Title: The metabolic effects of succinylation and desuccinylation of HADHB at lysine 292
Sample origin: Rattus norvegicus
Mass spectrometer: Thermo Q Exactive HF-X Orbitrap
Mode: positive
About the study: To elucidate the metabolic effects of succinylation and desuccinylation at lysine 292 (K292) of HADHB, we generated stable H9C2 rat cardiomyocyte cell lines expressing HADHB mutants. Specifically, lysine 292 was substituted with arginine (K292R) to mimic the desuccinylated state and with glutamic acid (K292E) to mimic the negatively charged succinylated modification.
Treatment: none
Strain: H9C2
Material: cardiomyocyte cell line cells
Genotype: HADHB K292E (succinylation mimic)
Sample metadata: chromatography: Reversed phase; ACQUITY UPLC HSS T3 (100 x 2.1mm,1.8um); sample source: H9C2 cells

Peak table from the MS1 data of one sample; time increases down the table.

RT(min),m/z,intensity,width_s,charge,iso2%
7.40,385.2935,1.3e6,5,1,-
7.40,584.4789,1.0e6,5,1,-
7.40,570.4596,7.7e5,5,-,-
7.41,533.3435,8.7e6,5,1,12
7.41,424.3618,6.2e6,5,1,3
7.41,429.3177,5.4e6,4,1,-
7.41,489.3172,5.3e6,4,1,-
7.41,495.3871,2.4e6,3,1,-
7.41,451.3646,2.3e6,4,1,-
7.41,496.4214,2.0e6,4,1,-
7.41,540.4515,1.6e6,5,1,-
7.41,319.2849,1.5e6,5,1,-
7.41,407.3378,1.5e6,4,1,-
7.41,445.2883,1.1e6,4,-,-
7.41,363.3093,9.9e5,5,1,-
7.41,482.4032,9.1e5,5,-,-
7.41,526.4299,8.9e5,5,-,-
7.41,452.3967,8.3e5,4,-,-
7.43,341.2651,2.3e6,4,1,-
7.44,431.3927,9.1e5,13,-,-
7.48,524.3702,1.6e6,17,-,-
7.48,735.5767,1.4e6,8,-,-
7.50,922.6655,9.2e5,5,1,19
7.52,834.6074,3.7e6,5,1,27
7.52,879.6424,1.0e6,5,1,-
7.52,718.5831,1.0e6,17,1,-
7.53,124.0868,3.8e6,6,-,-
7.53,839.5728,1.2e6,5,1,-
7.53,855.5433,1.1e6,5,1,17
7.54,790.5884,8.5e6,5,1,13
7.54,751.5169,4.5e6,5,1,-
7.54,767.4932,2.8e6,5,-,-
7.54,795.5376,2.3e6,4,-,-
7.54,811.5168,1.9e6,5,1,17
7.55,707.4934,6.2e6,4,1,8
7.55,723.4672,3.8e6,5,1,17
7.57,663.4621,6.4e6,5,1,-
7.57,679.4397,3.6e6,5,1,18
7.58,614.4809,8.8e6,5,1,7
7.58,570.4592,6.3e6,6,1,7
7.58,526.4302,6.3e6,7,1,7
7.58,124.0869,5.8e6,3,-,-
7.58,482.4032,4.7e6,7,1,5
7.58,619.4405,3.6e6,6,1,6
7.58,487.3602,2.3e6,8,-,-
7.58,531.3856,2.3e6,8,1,7
7.58,575.4132,2.2e6,8,1,-
7.58,635.4163,1.9e6,6,1,16
7.58,591.3856,1.6e6,7,1,-
7.58,547.3590,1.4e6,8,1,-
7.58,503.3348,9.4e5,8,1,-
7.59,438.3775,2.3e6,8,1,-
7.62,443.3358,2.1e6,8,1,-
7.63,83.0610,2.7e6,3,-,-
7.66,399.3085,1.6e6,5,1,-
7.66,394.3524,1.3e6,10,1,-
7.66,377.3252,7.7e5,5,1,-
7.66,338.3411,7.4e5,5,-,-
7.68,702.5399,1.3e6,15,-,-
7.69,355.2822,3.1e6,5,1,3
7.69,83.0610,2.5e6,5,-,-
7.69,333.2995,2.5e6,5,1,-
7.69,350.3276,1.8e6,5,-,-
7.69,371.2544,9.3e5,5,1,-
7.69,378.3577,6.9e5,5,-,-
7.71,445.4073,2.7e6,20,1,5
7.71,401.2853,1.2e6,6,1,-
7.73,735.5763,1.1e6,8,-,-
7.74,936.6767,1.1e6,6,-,-
7.76,892.6533,2.3e6,5,1,17
7.76,897.6114,8.5e5,5,1,-
7.76,330.2471,7.3e5,8,1,-
7.76,913.5851,7.3e5,5,1,25
7.77,848.6286,4.2e6,5,1,15
7.77,853.5863,1.6e6,5,1,-
7.77,869.5618,1.3e6,5,1,22
7.78,804.6010,7.0e6,5,1,11
7.78,809.5568,2.6e6,5,-,-
7.78,825.5305,1.8e6,5,1,25
7.79,124.0869,7.9e6,3,-,-
7.79,765.5343,3.5e6,5,1,13
7.79,781.4995,2.4e6,6,-,-
7.81,716.5512,9.8e6,5,1,-
7.81,761.5825,7.2e6,8,-,-
7.81,721.5070,4.2e6,5,1,-
7.81,737.4764,2.2e6,4,1,19
7.81,718.5678,1.5e6,6,-,-
7.81,759.5679,1.3e6,9,-,-
7.81,735.5674,9.8e5,9,-,-
7.82,672.5249,4.6e6,5,1,9
7.82,677.4852,2.0e6,5,1,9
7.82,496.4188,1.5e6,8,1,-
7.83,786.5950,3.5e6,4,-,-
7.83,693.4556,1.3e6,5,1,17
7.83,452.3958,8.6e5,8,1,-
7.86,628.5009,1.7e6,8,1,-
7.87,540.4483,2.3e6,8,1,6
7.87,584.4758,2.0e6,8,1,-
7.88,605.4000,7.6e5,6,1,14
7.90,545.4045,1.8e6,5,1,7
7.90,457.3482,1.8e6,6,1,5
7.90,589.4302,1.4e6,6,1,-
7.90,561.3754,8.5e5,8,1,13
7.90,633.4524,7.4e5,9,1,-
7.91,501.3768,2.2e6,5,1,5
7.97,759.5753,1.2e6,23,-,-
7.99,413.3249,1.6e6,7,1,-
7.99,408.3678,9.0e5,6,1,-
8.02,950.6965,1.2e6,5,1,18
8.04,83.0610,3.0e6,8,1,-
8.04,906.6735,2.4e6,5,1,20
8.04,911.6310,1.2e6,6,1,17
8.04,927.6031,9.1e5,5,1,19
8.05,867.5976,2.3e6,6,1,12
8.05,883.5752,1.4e6,6,1,25
8.06,863.6454,2.2e6,5,1,7
8.07,124.0869,8.5e6,9,-,-
8.07,818.6234,6.8e6,5,1,15
8.07,823.5738,4.0e6,5,1,-
8.07,839.5460,2.1e6,6,1,21
8.09,774.5962,7.8e6,5,1,10
8.09,779.5482,5.1e6,5,1,17
8.09,761.5929,3.4e6,11,-,-
8.09,795.5256,2.3e6,5,1,23
8.10,730.5730,3.1e6,5,-,-
8.10,735.5198,2.0e6,5,1,-
8.10,731.5643,1.2e6,4,-,-
8.11,751.4906,8.5e5,5,1,14
8.24,83.0610,1.2e6,9,-,-
8.38,920.6814,1.2e6,6,1,20
8.38,925.6493,1.1e6,5,1,18
8.38,83.0609,6.6e5,3,-,-
8.40,881.6191,1.8e6,6,1,17
8.40,759.5790,7.9e5,10,-,-
8.41,876.6663,2.2e6,5,1,15
8.42,837.5910,2.2e6,5,1,11
8.42,897.5849,8.5e5,6,1,24
8.42,759.5702,8.3e5,8,-,-
8.43,832.6350,2.4e6,5,1,-
8.43,853.5601,1.0e6,6,1,21
8.45,788.6118,2.0e6,8,1,9
8.45,793.5682,1.3e6,6,-,-
8.58,104.1039,8.2e5,5,-,-
8.60,759.5809,1.0e6,12,-,-
8.67,97.0764,5.3e6,54,-,-
8.67,85.0766,1.3e6,25,1,-
8.69,124.0869,3.4e6,3,-,-
8.72,983.6899,7.7e5,3,-,-
8.74,722.5070,6.1e6,4,-,-
8.74,146.9802,6.1e6,4,-,-
8.74,836.6138,6.1e6,2,-,-
8.74,689.5610,6.0e6,6,-,-
8.74,127.1233,5.2e6,4,-,-
8.74,835.6054,5.2e6,3,-,-
8.74,101.0715,4.5e6,10,-,-
8.74,793.5584,4.3e6,7,-,-
8.74,98.0716,2.7e6,6,-,-
8.74,85.0765,2.6e6,3,-,-
8.75,730.5339,7.8e6,4,1,-
8.75,663.4538,7.3e6,4,1,-
8.75,720.5442,5.9e6,6,-,-
8.75,454.2926,4.6e6,4,-,-
8.75,774.6069,4.6e6,4,-,-
8.75,717.5930,4.1e6,7,-,-
8.75,84.5077,2.8e6,7,-,-
8.75,78.1736,1.8e6,5,-,-
8.75,130.1592,1.7e6,10,-,-
8.75,84.5105,1.6e6,7,-,-
8.77,466.3294,9.4e6,5,1,-
8.77,140.9860,8.5e6,3,-,-
8.77,184.0728,8.5e6,6,-,-
8.77,205.0169,7.4e6,2,-,-
8.77,114.5586,7.3e6,2,-,-
8.77,102.5326,7.3e6,3,-,-
8.77,313.9635,6.2e6,2,-,-
8.77,82.0229,6.0e6,2,-,-
8.77,406.7464,5.7e6,4,-,-
8.77,167.0485,5.7e6,3,-,-
8.77,134.5298,5.4e6,2,-,-
8.77,372.9644,5.1e6,2,-,-
8.77,702.5522,4.9e6,7,-,-
8.77,464.3146,4.9e6,2,-,-
8.77,744.5565,4.8e6,5,1,-
8.77,398.7639,4.7e6,4,2,-
8.77,778.5696,4.6e6,4,-,-
8.77,195.0311,4.4e6,3,-,-
8.77,209.0136,4.2e6,4,-,-
8.77,308.0913,4.2e6,4,-,-
8.77,766.5359,4.1e6,5,-,-
8.77,748.5968,4.1e6,4,-,-
8.77,241.0500,4.0e6,3,-,-
8.77,103.0322,3.8e6,4,-,-
8.77,374.9611,3.8e6,2,-,-
8.77,143.9813,3.7e6,4,-,-
8.77,99.5316,3.7e6,3,-,-
8.77,160.9840,3.6e6,4,-,-
8.77,237.9446,3.6e6,18,-,-
8.77,252.0193,3.3e6,9,-,-
8.77,358.2772,3.3e6,8,-,-
8.77,438.2989,3.2e6,4,-,-
